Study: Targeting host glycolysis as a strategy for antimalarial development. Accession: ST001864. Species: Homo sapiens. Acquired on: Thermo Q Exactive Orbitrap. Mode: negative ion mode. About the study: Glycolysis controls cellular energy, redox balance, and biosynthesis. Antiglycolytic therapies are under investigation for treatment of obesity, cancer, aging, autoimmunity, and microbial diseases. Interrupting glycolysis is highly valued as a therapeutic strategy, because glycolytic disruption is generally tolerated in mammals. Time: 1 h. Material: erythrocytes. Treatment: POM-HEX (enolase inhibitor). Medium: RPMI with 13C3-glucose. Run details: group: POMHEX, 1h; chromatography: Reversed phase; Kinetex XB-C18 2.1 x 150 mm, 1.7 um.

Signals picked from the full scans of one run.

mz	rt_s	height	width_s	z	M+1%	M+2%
335.068	71	2.5e6	3	1	9	9
311.024	71	1.7e6	6	1	10	40
319.094	71	1.3e6	3	-	-	-
164.054	71	1.0e6	8	-	-	-
242.087	71	1.0e6	3	-	-	-
88.039	71	1.0e6	3	-	-	-
321.052	71	9.6e5	3	-	-	-
161.044	71	9.6e5	9	1	9	-
101.023	71	8.7e5	9	-	-	-
116.033	71	7.7e5	4	-	-	-
238.993	71	6.0e5	3	-	-	-
102.026	71	5.9e5	9	-	-	-
130.061	71	5.6e5	3	-	-	-
143.034	71	5.5e5	4	-	-	-
336.971	71	5.4e5	3	-	-	-
74.022	71	5.2e5	3	-	-	-
352.945	71	4.3e5	3	-	-	-
254.967	71	4.2e5	3	-	-	-
434.947	71	3.0e5	3	-	-	-
223.019	71	2.9e5	3	-	-	-
320.997	71	2.8e5	3	-	-	-
417.071	71	2.7e5	3	-	-	-
433.045	71	2.7e5	3	-	-	-
74.023	71	2.6e5	8	-	-	-
410.903	71	2.5e5	3	-	-	-
337.054	71	2.5e5	3	-	-	-
340.064	71	2.4e5	3	-	-	-
338.929	71	2.2e5	4	-	-	-
131.033	71	2.2e5	7	-	-	-
238.089	71	2.1e5	3	-	-	-
240.952	71	1.9e5	4	-	-	-
330.898	71	1.9e5	3	-	-	-
420.165	71	1.8e5	3	-	-	-
228.039	71	1.8e5	2	-	-	-
418.974	71	1.8e5	3	-	-	-
426.877	71	1.7e5	3	-	-	-
203.994	71	1.7e5	3	-	-	-
212.064	71	1.6e5	2	-	-	-
450.921	71	1.6e5	2	-	-	-
506.978	71	1.5e5	3	-	-	-
409.001	71	1.5e5	3	-	-	-
85.028	71	1.4e5	8	-	-	-
508.880	71	1.3e5	3	-	-	-
134.044	71	1.3e5	5	-	-	-
428.874	71	1.1e5	5	-	-	-
436.906	71	1.1e5	3	-	-	-
115.030	71	1.1e5	3	-	-	-
532.924	71	1.0e5	2	-	-	-
354.943	71	9.9e4	2	-	-	-
188.020	71	9.2e4	3	-	-	-
240.080	71	8.9e4	6	-	-	-
60.018	71	6.9e4	7	-	-	-
114.054	72	8.7e5	3	-	-	-
346.056	72	1.4e5	3	-	-	-
116.070	72	2.5e6	2	-	-	-
256.059	72	2.9e5	3	-	-	-
262.059	72	1.8e5	2	-	-	-
174.029	72	1.4e5	3	-	-	-
417.965	72	4.9e4	9	-	-	-
100.039	72	4.7e4	7	-	-	-
215.043	72	4.2e4	11	-	-	-
130.086	73	9.7e6	3	1	7	-
108.900	73	5.3e6	6	-	-	-
60.016	73	4.9e6	17	-	-	-
110.897	73	3.4e6	4	-	-	-
180.066	73	1.5e6	3	-	-	-
61.016	73	1.3e6	19	1	3	-
239.077	73	1.3e6	9	-	-	-
138.055	73	1.0e6	3	-	-	-
374.245	73	9.1e5	5	1	22	-
295.050	73	6.8e5	7	1	9	38
148.042	73	6.3e5	3	-	-	-
410.221	73	6.1e5	3	-	-	-
204.019	73	5.2e5	3	-	-	-
188.045	73	5.2e5	2	-	-	-
112.894	73	5.0e5	7	-	-	-
420.250	73	4.9e5	5	1	24	-
275.054	73	4.7e5	3	-	-	-
464.276	73	4.3e5	3	1	30	-
434.266	73	4.0e5	6	1	27	-
228.064	73	3.9e5	3	-	-	-
313.161	73	3.6e5	3	-	-	-
212.090	73	3.6e5	3	-	-	-
258.764	73	3.4e5	4	-	-	-
198.074	73	3.3e5	3	-	-	-
182.833	73	3.2e5	4	-	-	-
184.831	73	3.1e5	4	-	-	-
214.048	73	3.0e5	3	-	-	-
310.151	73	3.0e5	2	-	-	-
332.697	73	3.0e5	4	-	-	-
318.720	73	2.9e5	5	-	-	-
256.767	73	2.6e5	5	-	-	-
242.790	73	2.6e5	5	-	-	-
299.098	73	2.5e5	6	-	-	-
353.049	73	2.4e5	5	-	-	-
134.046	73	2.3e5	4	-	-	-
384.956	73	2.2e5	6	-	-	-
314.725	73	2.2e5	3	-	-	-
334.694	73	2.2e5	3	-	-	-
612.343	73	2.1e5	3	1	25	-
206.016	73	2.1e5	2	-	-	-
168.856	73	2.1e5	3	-	-	-
173.103	73	2.0e5	11	-	-	-
190.042	73	1.7e5	2	-	-	-
73.028	73	1.7e5	106	-	-	-
285.083	73	1.7e5	5	-	-	-
386.953	73	1.7e5	6	-	-	-
277.051	73	1.6e5	3	-	-	-
412.218	73	1.6e5	3	-	-	-
136.039	73	1.4e5	10	-	-	-
244.787	73	1.4e5	3	-	-	-
178.050	73	1.3e5	2	-	-	-
368.982	73	1.3e5	7	-	-	-
282.808	73	1.2e5	8	-	-	-
460.886	73	1.2e5	5	-	-	-
320.717	73	1.1e5	3	-	-	-
458.889	73	9.6e4	7	-	-	-
392.653	73	9.1e4	3	-	-	-
444.912	73	9.1e4	5	-	-	-
91.030	73	9.0e4	5	-	-	-
442.915	73	8.7e4	6	-	-	-
370.979	73	8.6e4	9	-	-	-
336.691	73	8.2e4	4	-	-	-
168.988	73	7.9e4	6	-	-	-
119.945	73	7.2e4	7	-	-	-
150.885	73	7.1e4	5	-	-	-
222.120	73	6.9e4	7	-	-	-
262.758	73	6.9e4	3	-	-	-
464.588	73	6.6e4	3	-	-	-
518.844	73	6.0e4	5	-	-	-
220.046	73	5.9e4	9	-	-	-
134.060	73	5.8e4	5	-	-	-
250.822	73	4.8e4	5	-	-	-
192.862	73	4.4e4	5	-	-	-
92.926	74	3.9e6	6	-	-	-
94.923	74	2.6e6	6	-	-	-
221.121	74	2.0e6	7	1	8	4
272.098	74	6.0e5	6	-	-	-
269.088	74	4.6e5	6	1	13	-
96.921	74	4.0e5	7	-	-	-
316.722	74	3.6e5	4	-	-	-
207.105	74	2.1e5	5	-	-	-
300.748	74	1.9e5	3	-	-	-
240.793	74	1.8e5	5	-	-	-
128.891	74	1.7e5	2	-	-	-
302.746	74	1.5e5	4	-	-	-
330.699	74	1.4e5	3	-	-	-
186.828	74	1.2e5	3	-	-	-
298.751	74	1.1e5	3	-	-	-
226.816	74	1.1e5	3	-	-	-
390.655	74	8.2e4	3	-	-	-
268.793	74	6.6e4	5	-	-	-
241.074	74	6.3e4	7	-	-	-
132.885	74	5.8e4	8	-	-	-
162.055	74	5.7e4	7	-	-	-
201.037	74	5.4e4	5	-	-	-
342.764	74	5.4e4	6	-	-	-
266.796	74	5.3e4	6	-	-	-
152.882	74	5.2e4	6	-	-	-
338.769	74	4.6e4	5	-	-	-
137.023	74	4.4e4	7	-	-	-
211.127	74	4.1e4	4	-	-	-
462.883	74	3.7e4	3	-	-	-
516.847	74	3.5e4	4	-	-	-
205.014	74	5.3e4	7	-	-	-
324.793	74	4.9e4	5	-	-	-
348.837	74	4.4e4	5	-	-	-
248.863	74	3.8e4	5	-	-	-
210.060	74	3.0e4	12	-	-	-
131.081	75	4.5e5	16	-	-	-
145.097	75	1.3e5	10	-	-	-
136.940	75	6.7e4	8	-	-	-
189.040	75	4.9e4	6	-	-	-
326.751	75	4.2e4	5	-	-	-
213.085	75	3.9e4	7	-	-	-
284.986	76	6.7e4	13	-	-	-
229.059	76	4.9e4	5	-	-	-
154.061	76	5.9e5	17	1	7	-
132.922	76	8.3e4	6	-	-	-
269.013	76	7.4e4	12	-	-	-
211.929	76	5.6e4	10	-	-	-
506.196	76	5.1e4	4	-	-	-
89.026	76	2.9e4	6	-	-	-
115.919	77	1.2e6	6	-	-	-
130.943	77	3.3e5	5	-	-	-
162.964	77	1.9e5	10	-	-	-
164.070	77	1.7e5	8	-	-	-
115.075	77	1.4e5	70	-	-	-
116.919	77	1.2e5	7	-	-	-
172.993	77	1.1e5	10	-	-	-
100.932	77	7.3e4	5	-	-	-
113.925	77	6.4e4	5	-	-	-
156.930	77	5.8e4	8	-	-	-
258.984	77	5.7e4	10	-	-	-
131.943	77	4.0e4	4	-	-	-
90.934	77	3.8e4	12	-	-	-
120.055	77	3.2e4	12	-	-	-
135.028	77	2.5e4	3	-	-	-
187.009	78	7.9e5	18	-	-	-
176.980	78	6.8e5	10	1	12	45
